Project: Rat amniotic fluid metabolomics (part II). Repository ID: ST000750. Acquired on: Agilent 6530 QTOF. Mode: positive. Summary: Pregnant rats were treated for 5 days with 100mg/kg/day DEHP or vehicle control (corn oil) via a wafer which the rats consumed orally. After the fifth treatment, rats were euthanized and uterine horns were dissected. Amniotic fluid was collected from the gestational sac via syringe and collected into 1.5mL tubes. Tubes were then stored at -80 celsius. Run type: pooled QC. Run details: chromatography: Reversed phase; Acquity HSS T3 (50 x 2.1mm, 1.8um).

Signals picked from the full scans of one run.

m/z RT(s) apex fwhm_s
589.432 1365 3.1e4 4
408.310 1366 3.2e5 3
228.196 1366 7.6e4 3
84.960 1366 6.8e4 6
125.987 1367 1.9e5 6
466.332 1367 6.9e4 3
508.377 1367 5.8e4 3
143.960 1367 4.7e4 5
184.986 1367 4.3e4 5
538.393 1368 3.9e4 4
561.413 1369 6.4e5 4
489.356 1369 1.1e5 4
521.420 1369 9.4e4 4
577.391 1369 5.6e4 3
560.378 1369 5.4e4 2
485.298 1369 4.6e4 5
563.429 1369 4.7e5 6
336.222 1369 1.7e5 5
295.195 1369 1.6e5 5
546.357 1369 8.9e4 3
463.372 1369 4.5e4 3
510.393 1370 2.2e5 3
228.196 1370 8.6e4 3
551.435 1370 6.7e4 4
732.480 1370 6.6e4 3
678.470 1370 4.7e4 3
408.309 1370 3.2e5 3
532.375 1370 2.9e5 3
541.388 1370 1.1e5 4
395.221 1370 8.9e4 5
589.444 1370 6.6e4 9
221.175 1370 4.6e4 3
250.178 1370 4.3e4 3
491.372 1371 5.5e5 6
535.397 1371 5.1e4 4
507.341 1371 4.3e4 5
125.986 1372 1.6e5 3
84.960 1372 5.7e4 3
143.959 1372 3.6e4 3
184.986 1372 3.3e4 3
